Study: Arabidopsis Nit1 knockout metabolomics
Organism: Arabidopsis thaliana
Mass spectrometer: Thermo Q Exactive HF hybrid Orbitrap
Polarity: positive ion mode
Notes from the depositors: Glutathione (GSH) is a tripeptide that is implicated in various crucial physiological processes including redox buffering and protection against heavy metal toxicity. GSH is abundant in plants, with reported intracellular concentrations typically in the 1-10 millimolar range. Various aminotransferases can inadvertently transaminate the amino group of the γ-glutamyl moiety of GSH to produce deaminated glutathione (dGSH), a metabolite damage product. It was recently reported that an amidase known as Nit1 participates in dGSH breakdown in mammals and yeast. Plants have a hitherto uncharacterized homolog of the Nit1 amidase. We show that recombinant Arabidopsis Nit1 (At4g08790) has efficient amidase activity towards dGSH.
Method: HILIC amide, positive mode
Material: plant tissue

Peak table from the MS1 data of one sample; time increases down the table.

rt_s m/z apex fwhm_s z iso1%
609 326.0570 9.4e5 2 - -
609 278.2077 8.9e5 4 - -
609 230.1178 8.7e5 2 - -
609 75.0918 7.4e5 3 - -
609 369.9248 6.5e5 3 - -
609 260.2084 6.2e5 1 - -
609 145.6800 5.9e5 2 - -
609 84.0809 1.7e6 5 - -
609 85.9631 1.5e6 8 - -
609 216.9140 1.2e6 6 - -
609 622.8024 1.1e6 4 - -
609 430.3683 9.8e5 4 - -
609 162.1601 7.3e5 3 - -
609 298.0425 7.0e5 10 - -
610 218.9107 3.9e6 6 - -
610 374.3944 2.9e6 4 - -
610 81.5206 2.6e6 2 - -
610 309.4154 2.3e6 4 - -
610 236.9214 2.2e6 5 - -
610 91.0276 1.8e6 4 - -
610 338.9340 1.7e6 5 - -
610 348.8687 1.6e6 5 - -
610 366.8792 1.3e6 4 - -
610 478.8268 1.1e6 5 - -
610 560.3265 1.1e6 3 - -
610 331.9251 1.0e6 3 - -
610 343.2569 9.5e5 3 - -
610 569.3319 9.2e5 2 - -
610 625.3041 6.7e5 1 - -
610 101.5276 5.4e5 2 - -
610 383.3997 4.4e6 4 1 5
610 604.7921 3.0e6 4 - -
610 448.3788 2.5e6 4 1 7
610 162.0075 1.7e6 9 - -
610 100.0329 1.5e6 5 - -
610 330.4304 1.3e6 2 - -
610 327.4260 1.1e6 4 - -
610 111.5409 9.7e5 3 - -
610 427.8657 9.5e5 2 - -
610 395.4095 8.5e5 4 - -
610 407.9060 7.8e5 3 2 58
610 92.5224 7.2e5 2 - -
610 300.4104 5.6e5 4 - -
610 97.9915 4.9e6 2 - -
610 394.9077 4.8e6 3 1 9
610 259.9374 4.7e6 6 - -
610 102.9704 4.6e6 9 - -
610 171.0056 3.5e6 9 - -
610 406.4159 3.0e6 2 - -
610 320.9232 2.9e6 3 2 20
610 459.8868 2.9e6 3 - -
610 439.3735 2.6e6 4 2 31
610 450.8811 2.5e6 3 - -
610 389.8954 2.3e6 4 - -
610 504.3524 2.2e6 3 - -
610 277.9480 2.1e6 6 - -
610 300.9638 1.9e6 3 - -
610 645.8189 1.9e6 2 - -
610 339.0690 1.7e6 9 - -
610 264.9498 1.5e6 4 - -
610 260.0016 1.5e6 3 - -
610 168.0103 1.4e6 4 - -
610 471.3951 1.3e6 2 - -
610 122.5473 1.3e6 2 - -
610 734.7501 1.2e6 2 - -
610 139.0181 1.2e6 2 - -
610 102.5357 1.2e6 3 - -
610 63.9847 1.2e6 6 - -
610 147.9896 1.1e6 8 - -
610 184.0032 1.1e6 15 - -
610 126.9836 1.1e6 9 - -
610 276.4577 9.4e5 2 - -
610 155.5049 9.4e5 3 - -
610 341.9386 9.3e5 3 - -
610 580.8387 8.2e5 3 - -
610 63.9857 7.3e5 6 - -
610 460.3884 7.2e5 2 - -
610 524.8652 7.1e5 2 - -
610 513.3576 6.9e5 2 - -
610 350.4423 6.3e5 2 - -
610 263.9344 5.6e5 2 - -
611 380.8971 3.5e6 5 - -
611 348.9330 2.1e6 3 - -
611 365.3892 1.4e6 4 - -
611 391.8587 1.2e6 3 - -
611 605.0098 1.1e6 2 - -
611 108.5365 1.1e6 3 - -
611 409.8697 8.9e5 3 - -
611 405.0099 8.9e5 2 - -
611 495.3468 8.5e5 4 - -
611 158.9280 8.2e5 6 - -
611 188.0620 7.9e5 2 - -
611 353.4203 6.6e5 3 - -
611 386.3779 6.6e5 3 - -
611 320.4173 5.8e5 2 - -
611 128.9824 5.7e5 3 - -
611 215.9212 2.8e6 5 - -
611 325.9170 2.2e6 3 - -
611 236.9855 1.7e6 3 - -
611 307.9063 1.7e6 3 - -
611 233.9317 1.4e6 7 - -
611 276.9332 1.2e6 3 - -
611 140.9179 1.1e6 6 - -
611 341.9122 1.0e6 2 - -
611 61.0076 9.5e5 5 - -
611 350.8327 9.4e5 2 - -
611 267.9281 8.8e5 2 - -
611 176.5539 8.2e5 5 - -
611 432.8855 7.0e5 3 - -
611 234.9327 6.4e5 5 - -
611 234.9247 5.9e5 3 - -
611 284.8903 5.8e5 2 - -
611 332.9069 5.3e5 3 - -
612 70.0127 5.4e6 5 - -
612 88.9527 4.5e6 9 - -
612 177.9483 3.3e6 2 - -
612 195.9590 2.5e6 3 - -
612 86.9559 1.2e6 7 - -
612 216.9221 9.8e5 5 - -
612 129.9814 7.7e5 7 - -
612 383.9014 7.5e5 4 2 29
612 136.9218 6.2e5 2 - -
612 77.0388 6.0e5 2 - -
612 397.8862 5.6e5 3 - -
612 288.4413 5.6e5 3 - -
612 316.0529 9.1e5 6 - -
612 86.9641 7.8e5 3 - -
612 368.8427 7.1e5 2 - -
612 133.9762 5.9e5 6 - -
612 112.1122 5.3e6 4 - -
612 125.9809 1.7e6 6 - -
612 171.9919 5.7e5 8 - -
613 88.0758 4.7e6 3 - -
614 147.1712 6.6e5 15 - -
614 131.1292 5.5e5 12 - -
615 142.9766 7.8e5 62 - -
615 125.9950 6.3e5 2 - -
615 272.9347 5.3e5 7 - -
616 61.0399 7.4e5 4 - -
616 167.0047 8.8e5 5 - -
616 102.5357 5.5e5 2 - -
616 313.9612 5.4e5 5 - -
616 128.0194 9.6e5 8 - -
617 77.0389 5.8e5 3 - -
617 74.0965 2.4e6 13 - -
618 88.0758 5.0e6 6 - -
620 70.0127 8.5e5 4 - -
620 214.0993 8.0e5 13 - -
621 88.0758 5.3e6 4 1 6
621 112.1122 3.9e6 9 - -
622 214.1014 8.7e5 21 - -
622 77.0389 6.0e5 4 - -
623 128.0194 1.0e6 19 1 13
625 74.0965 2.5e6 7 - -
625 184.0735 8.7e5 66 - -
626 84.0445 1.5e6 2 - -
626 111.0393 9.0e5 3 - -
627 118.0652 2.0e6 13 - -
627 102.1279 6.1e5 19 - -
627 90.0551 6.0e5 61 - -
629 118.0864 2.8e6 7 - -
629 112.1122 3.0e6 6 - -
629 79.0213 6.9e5 24 - -
630 130.0500 2.3e6 3 - -
631 214.0803 8.6e5 3 - -
631 143.9970 4.1e6 2 - -
633 143.9970 4.2e6 9 - -
633 118.0865 3.0e6 3 - -
633 102.0551 1.2e6 29 - -
633 61.0399 1.0e6 19 - -
633 74.0601 6.5e5 44 - -
634 74.0965 2.2e6 5 - -
635 74.0967 2.0e6 2 - -
636 112.1122 2.3e6 7 - -
636 118.0863 2.8e6 4 - -
636 118.0652 1.8e6 2 - -
640 61.0399 1.2e6 5 - -
640 84.0445 1.6e6 5 - -
641 163.1330 2.5e6 138 - -
642 84.9598 5.1e6 2 - -
642 118.0864 3.1e6 6 - -
642 74.0965 2.6e6 11 - -
642 72.0809 1.4e6 2 - -
644 84.9598 4.7e6 7 - -
644 232.1198 1.6e6 156 - -
644 214.1018 9.6e5 34 - -
644 84.0445 1.4e6 2 - -
645 112.1122 1.3e6 6 - -
645 102.1279 5.6e5 60 - -
645 118.0864 3.3e6 3 - -
645 84.0445 1.8e6 5 - -
645 118.0653 1.6e6 6 - -
645 102.0551 1.3e6 18 - -
645 61.0399 1.2e6 5 - -
646 72.0810 1.2e6 3 - -
647 141.0005 2.2e6 39 - -
648 143.9970 1.6e6 13 - -
648 61.0399 1.2e6 5 - -
650 130.0500 3.4e6 17 - -
650 163.1330 2.6e6 10 - -
650 77.0390 7.6e5 33 - -
650 217.0888 7.3e5 112 - -
650 214.0993 1.0e6 13 - -
652 116.0707 8.1e5 14 - -
653 84.0445 1.6e6 9 - -
653 61.0399 1.3e6 8 - -
654 74.0965 2.5e6 7 - -
655 129.1387 4.3e6 9 - -
655 118.0864 3.1e6 4 - -
655 118.0652 1.7e6 4 - -
656 72.0809 1.0e6 18 - -
658 84.9598 2.5e6 3 - -
659 84.9599 2.4e6 3 - -
659 77.0389 6.8e5 3 - -
659 118.0652 1.6e6 2 - -
660 116.0707 7.9e5 9 - -
660 118.0863 3.2e6 3 - -
660 74.0966 2.3e6 2 - -
660 129.1387 2.3e6 6 - -
660 102.0551 1.1e6 4 - -
661 61.0399 1.4e6 2 - -
665 102.0551 1.1e6 3 - -
666 84.0445 1.9e6 13 - -
666 61.0399 1.4e6 8 - -
666 79.0213 8.2e5 41 - -
666 84.9598 1.9e6 4 - -
668 77.0389 7.4e5 15 1 9
669 118.0863 3.6e6 8 - -
669 102.0551 1.2e6 3 1 8
669 116.0707 8.3e5 6 - -
672 163.1330 2.5e6 36 - -
672 84.9598 1.7e6 7 - -
673 130.0501 3.5e6 2 - -
673 118.0654 1.6e6 3 - -
674 74.0965 2.0e6 2 - -
674 72.0809 7.8e5 2 - -
675 74.0965 2.3e6 2 - -
675 84.0445 1.8e6 4 - -
676 118.0864 3.4e6 4 - -
676 102.0551 1.3e6 8 - -
676 72.0809 7.9e5 5 1 5
677 84.9598 1.4e6 7 - -
679 77.0389 6.9e5 5 - -
682 102.0551 1.1e6 4 - -
683 118.0864 3.9e6 6 - -
683 202.1262 1.8e6 138 - -
683 118.0653 1.7e6 7 - -
683 129.1387 1.3e6 6 - -
683 191.1215 9.5e5 57 - -
683 98.0602 6.0e5 85 - -
686 102.0551 1.2e6 6 - -
686 84.9598 1.1e6 3 - -
686 132.0479 9.9e5 82 - -
686 123.0554 7.5e5 46 - -
686 74.0965 2.2e6 6 - -
686 84.0445 1.8e6 14 - -
686 74.0602 6.7e5 41 - -
687 129.1387 8.3e5 2 - -
687 72.0809 8.2e5 10 1 4
688 125.9864 2.3e6 5 - -
688 84.9598 1.1e6 2 - -
689 214.0776 1.1e6 87 - -
689 214.0802 9.5e5 20 - -
690 74.0965 2.1e6 1 - -
690 72.0811 7.7e5 3 - -
690 130.0500 3.8e6 24 - -
690 118.0653 1.5e6 4 - -
691 102.0551 1.3e6 4 1 6
693 125.9864 1.9e6 8 - -
693 259.1478 1.3e6 84 - -
693 182.9853 5.4e5 69 - -
693 163.1330 2.6e6 13 - -
693 141.9588 6.0e5 70 - -
694 84.9598 1.0e6 10 - -
694 77.0389 7.8e5 4 - -
695 74.0965 2.3e6 6 - -
695 61.0399 1.8e6 24 - -
695 102.0551 1.6e6 4 - -
695 79.0213 8.5e5 26 - -
696 129.1387 9.9e5 22 - -
696 148.0593 1.0e6 171 - -
696 116.0708 9.8e5 37 - -
696 123.0554 9.0e5 23 - -
696 129.0370 6.3e5 84 - -
697 118.0653 1.7e6 5 - -
698 132.0479 1.1e6 59 1 8
699 74.0965 2.0e6 4 - -
699 61.0399 1.7e6 3 - -
699 84.0445 1.6e6 5 - -
700 141.0005 2.4e6 116 - -
701 61.0399 1.6e6 2 - -
701 84.9598 8.4e5 17 - -
702 77.0389 7.8e5 7 - -
703 118.0864 3.1e6 7 - -
703 61.0399 1.6e6 2 - -
703 118.0652 1.4e6 2 - -
705 84.0445 1.7e6 15 - -
707 61.0400 1.8e6 14 - -
707 77.0389 7.1e5 3 - -
707 216.0947 7.2e5 98 - -
708 233.1123 7.0e5 130 - -
709 118.0653 1.6e6 5 - -
711 163.1330 2.6e6 27 - -
714 128.0707 6.2e5 129 - -
714 129.0370 5.5e5 62 - -
714 74.0966 2.2e6 9 - -
714 102.0553 1.1e6 4 - -
714 79.0213 8.0e5 12 - -
714 123.0555 6.6e5 6 - -
714 90.0551 5.6e5 70 - -
715 214.1020 1.0e6 74 - -
718 61.0400 1.7e6 2 - -
719 84.0446 1.5e6 4 - -
721 118.0653 1.8e6 5 - -
721 84.0446 1.3e6 2 - -
722 61.0400 1.7e6 11 - -
722 214.0993 1.1e6 19 - -
724 84.0445 1.4e6 3 - -
725 74.0965 2.4e6 12 - -
725 84.0445 1.5e6 6 - -
726 118.0653 1.8e6 5 - -
726 102.0551 1.1e6 6 1 3
726 79.0213 7.0e5 22 - -
726 123.0554 6.2e5 11 - -
730 84.0445 1.3e6 6 - -
731 61.0399 1.6e6 3 - -
732 163.1330 2.4e6 4 - -
732 116.0708 9.1e5 26 - -
733 74.0965 1.9e6 3 - -
735 125.9864 7.0e5 24 - -
737 74.0965 2.1e6 2 - -
737 123.0554 6.1e5 9 - -
739 163.1330 2.6e6 28 - -
739 61.0399 1.7e6 7 - -
739 107.9669 6.5e5 23 - -
740 118.0864 3.1e6 8 - -
742 74.0965 2.0e6 5 - -
743 79.0213 6.2e5 21 - -
745 61.0399 1.4e6 2 - -
748 118.0864 2.8e6 7 - -
748 74.0965 2.0e6 11 - -
748 61.0399 1.7e6 3 - -
748 214.0802 7.8e5 8 - -
748 107.9669 7.5e5 8 - -
750 61.0399 1.6e6 10 - -
751 74.0966 1.9e6 4 - -
751 102.0551 7.6e5 2 - -
751 123.0554 5.6e5 9 1 5
752 77.0390 6.3e5 10 - -
752 107.9669 7.9e5 3 - -
753 102.0551 6.6e5 7 1 5
757 74.0965 1.9e6 4 - -
758 107.9669 8.8e5 13 - -
759 102.1279 6.8e5 55 - -
760 214.0803 6.5e5 10 - -
760 118.0653 1.6e6 3 - -
761 61.0399 1.5e6 5 - -
763 84.0445 1.2e6 5 - -
764 79.0213 6.6e5 6 - -
766 116.0707 1.0e6 7 - -
766 233.1862 6.8e5 92 1 15
766 90.0551 5.5e5 16 - -
767 74.0965 1.9e6 11 - -
767 61.0399 1.6e6 5 - -
767 102.0551 6.7e5 4 - -
767 84.0445 1.2e6 12 1 7
769 141.0005 1.8e6 2 - -
769 84.0445 1.1e6 3 1 8
769 90.0551 5.5e5 2 - -
770 61.0400 1.6e6 2 - -
771 74.0966 1.7e6 2 - -
771 214.0803 8.0e5 3 - -
771 102.0551 6.0e5 3 - -
771 163.1330 2.5e6 14 - -
771 74.0965 1.5e6 1 - -
771 77.0390 6.3e5 16 - -
772 102.1279 7.6e5 14 - -
772 118.0653 1.9e6 11 - -
774 74.0965 1.7e6 9 - -
774 102.0551 5.7e5 2 - -
775 118.0864 2.4e6 16 - -
775 118.0653 1.8e6 4 - -
775 61.0399 1.6e6 9 - -
775 102.1279 8.1e5 9 - -
776 116.0708 9.2e5 6 1 8
778 163.1330 2.5e6 11 - -
778 118.0653 2.0e6 16 - -
780 84.0445 1.0e6 3 - -
780 116.0708 9.5e5 3 - -
780 107.9669 9.3e5 18 - -
781 141.0005 2.1e6 45 - -
781 214.1020 8.1e5 24 - -
781 77.0390 7.2e5 21 - -
781 147.0765 6.0e5 97 1 5
783 61.0399 1.5e6 6 - -
783 74.0965 1.6e6 3 - -
785 84.0445 1.1e6 4 - -
785 116.0707 8.8e5 3 - -
786 74.0965 1.6e6 4 - -
787 102.1279 8.6e5 7 - -
